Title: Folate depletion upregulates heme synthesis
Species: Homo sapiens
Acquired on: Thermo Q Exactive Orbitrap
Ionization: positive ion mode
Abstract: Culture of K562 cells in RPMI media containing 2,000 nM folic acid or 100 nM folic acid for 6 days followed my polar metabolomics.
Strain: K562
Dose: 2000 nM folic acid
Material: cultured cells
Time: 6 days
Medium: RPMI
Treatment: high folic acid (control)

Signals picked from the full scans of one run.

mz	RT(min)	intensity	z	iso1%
744.554	3.47	2.9e5	-	-
440.157	3.47	2.7e5	-	-
399.145	3.47	2.5e5	-	-
154.074	3.47	2.2e5	-	-
87.044	3.47	2.1e5	-	-
468.189	3.47	2.0e5	-	-
192.029	3.51	7.1e5	-	-
276.155	3.51	6.9e5	-	-
377.163	3.51	6.5e5	-	-
259.042	3.51	5.2e5	-	-
192.082	3.51	5.2e5	-	-
269.113	3.51	4.5e5	-	-
219.050	3.51	4.3e5	-	-
380.119	3.51	4.1e5	-	-
377.146	3.51	3.9e5	-	-
173.038	3.51	3.8e5	-	-
201.040	3.51	3.6e5	-	-
434.058	3.51	3.3e5	-	-
289.066	3.51	3.2e5	-	-
236.017	3.51	3.1e5	-	-
282.118	3.51	3.0e5	-	-
265.130	3.51	2.8e5	-	-
362.108	3.51	1.7e5	-	-
185.025	3.54	6.8e5	-	-
273.061	3.54	5.9e5	-	-
416.220	3.54	5.3e5	-	-
170.093	3.54	5.1e5	-	-
315.130	3.54	4.7e5	-	-
814.632	3.54	3.2e5	-	-
100.039	3.54	3.1e5	-	-
217.118	3.54	2.6e5	-	-
380.082	3.54	2.2e5	-	-
140.034	3.54	2.2e5	-	-
113.064	3.58	9.9e5	-	-
126.055	3.58	9.5e5	-	-
182.009	3.58	4.5e5	-	-
298.150	3.58	4.3e5	-	-
370.098	3.58	3.7e5	-	-
138.019	3.58	3.7e5	-	-
134.060	3.58	3.3e5	-	-
211.089	3.58	2.6e5	-	-
308.134	3.58	1.0e5	-	-
305.142	3.62	7.2e5	-	-
109.076	3.62	5.9e5	-	-
287.057	3.62	5.0e5	-	-
82.053	3.62	4.3e5	-	-
239.055	3.62	2.7e5	-	-
289.055	3.62	2.4e5	-	-
213.040	3.62	2.2e5	-	-
113.085	3.65	6.8e5	-	-
113.059	3.65	5.9e5	-	-
113.080	3.65	5.7e5	-	-
113.061	3.65	5.7e5	-	-
118.123	3.65	3.6e5	-	-
154.014	3.69	4.6e5	-	-
156.077	3.69	4.2e5	-	-
232.155	3.69	3.8e5	-	-
113.093	3.69	3.5e5	-	-
704.579	3.69	2.6e5	-	-
250.119	3.69	2.4e5	-	-
232.129	3.69	2.2e5	-	-
297.108	3.69	2.1e5	-	-
227.074	3.69	1.9e5	-	-
344.097	3.69	1.8e5	-	-
139.068	3.69	1.7e5	-	-
304.066	3.69	1.7e5	-	-
168.029	3.72	1.3e6	-	-
136.003	3.72	1.0e6	-	-
347.061	3.72	5.4e5	-	-
386.093	3.72	2.7e5	-	-
157.078	3.72	2.4e5	-	-
285.108	3.72	2.4e5	-	-
283.093	3.76	1.5e6	1	14
99.055	3.76	1.4e6	-	-
241.082	3.76	1.0e6	-	-
150.055	3.76	8.9e5	-	-
255.098	3.76	6.9e5	-	-
220.045	3.76	6.3e5	-	-
392.119	3.76	5.3e5	-	-
268.129	3.76	4.6e5	-	-
419.316	3.76	4.3e5	-	-
188.019	3.76	3.7e5	-	-
446.130	3.76	3.7e5	-	-
144.066	3.76	3.5e5	-	-
243.061	3.76	3.3e5	-	-
223.072	3.76	3.2e5	-	-
234.134	3.76	3.2e5	-	-
333.093	3.76	2.8e5	-	-
319.114	3.76	2.7e5	-	-
193.073	3.76	2.6e5	-	-
230.248	3.76	2.6e5	-	-
248.113	3.76	2.4e5	-	-
284.077	3.76	2.3e5	-	-
364.088	3.76	2.3e5	-	-
158.045	3.76	2.2e5	-	-
772.620	3.76	2.1e5	-	-
263.096	3.76	2.0e5	-	-
349.124	3.76	1.9e5	-	-
229.155	3.76	1.9e5	-	-
327.119	3.76	1.9e5	-	-
230.103	3.76	1.8e5	-	-
311.087	3.76	1.4e5	-	-
194.118	3.76	1.4e5	-	-
219.060	3.76	1.4e5	-	-
170.045	3.80	1.6e6	-	-
400.109	3.80	1.5e6	-	-
259.093	3.80	1.1e6	-	-
211.072	3.80	8.8e5	-	-
150.113	3.80	6.7e5	-	-
107.060	3.80	6.4e5	-	-
304.139	3.80	6.3e5	-	-
303.082	3.80	6.2e5	-	-
228.062	3.80	5.9e5	-	-
313.103	3.80	5.8e5	-	-
329.115	3.80	5.8e5	-	-
385.170	3.80	5.8e5	-	-
256.093	3.80	5.3e5	-	-
194.045	3.80	5.0e5	-	-
428.141	3.80	4.7e5	-	-
198.040	3.80	4.1e5	-	-
230.988	3.80	3.9e5	-	-
257.113	3.80	3.7e5	-	-
165.066	3.80	3.2e5	-	-
132.066	3.80	3.0e5	-	-
440.141	3.80	3.0e5	-	-
270.061	3.80	2.9e5	-	-
118.050	3.80	2.8e5	-	-
286.056	3.80	2.5e5	-	-
412.109	3.80	2.5e5	-	-
405.064	3.80	2.4e5	-	-
288.108	3.80	2.4e5	-	-
263.124	3.80	2.3e5	-	-
116.107	3.80	2.3e5	-	-
244.045	3.80	2.2e5	-	-
315.119	3.80	2.1e5	-	-
236.020	3.80	2.0e5	-	-
249.185	3.80	1.9e5	-	-
331.114	3.80	1.9e5	-	-
320.098	3.80	1.9e5	-	-
129.066	3.80	1.8e5	-	-
112.040	3.80	1.8e5	-	-
744.554	3.80	1.8e5	-	-
363.140	3.80	1.7e5	-	-
287.145	3.80	1.7e5	-	-
254.114	3.80	1.7e5	-	-
333.129	3.80	1.6e5	-	-
159.077	3.80	1.5e5	-	-
352.124	3.80	1.5e5	-	-
357.093	3.80	1.4e5	-	-
295.093	3.80	1.2e5	-	-
314.087	3.80	1.2e5	-	-
139.123	3.83	1.3e6	-	-
113.107	3.83	8.2e5	-	-
102.128	3.83	5.5e5	-	-
271.093	3.83	4.2e5	-	-
145.061	3.83	4.0e5	-	-
157.134	3.83	3.3e5	-	-
308.134	3.83	3.1e5	-	-
260.124	3.83	2.6e5	-	-
264.108	3.83	2.2e5	-	-
312.033	3.83	2.2e5	-	-
354.140	3.83	2.1e5	-	-
334.077	3.83	2.0e5	-	-
249.108	3.83	1.6e5	-	-
240.050	3.87	2.8e5	-	-
310.113	3.87	2.7e5	-	-
235.071	3.87	2.2e5	-	-
326.108	3.87	2.0e5	-	-
265.082	3.87	1.4e5	-	-
174.076	3.90	1.3e6	1	9
239.103	3.90	1.2e6	1	15
419.130	3.90	5.4e5	-	-
228.051	3.90	4.9e5	-	-
272.040	3.90	4.0e5	-	-
321.082	3.90	3.9e5	-	-
224.103	3.90	3.2e5	-	-
151.080	3.90	2.4e5	-	-
198.088	3.90	2.1e5	-	-
172.133	3.90	2.1e5	-	-
425.157	3.90	1.9e5	-	-
231.050	3.90	1.7e5	-	-
173.056	3.90	1.6e5	-	-
225.064	3.90	1.5e5	-	-
200.075	3.90	1.4e5	-	-
370.135	3.90	1.4e5	-	-
258.098	3.90	1.3e5	-	-
180.029	3.90	1.2e5	-	-
436.109	3.90	1.2e5	-	-
353.098	3.90	1.1e5	-	-
171.040	3.94	6.8e5	-	-
397.109	3.94	3.8e5	-	-
201.051	3.94	3.1e5	-	-
284.040	3.94	2.7e5	-	-
144.982	3.94	2.6e5	-	-
142.050	3.94	2.1e5	-	-
378.104	3.94	2.0e5	-	-
315.174	3.94	1.7e5	-	-
336.128	3.94	1.4e5	-	-
303.071	3.94	1.3e5	-	-
156.029	3.94	1.3e5	-	-
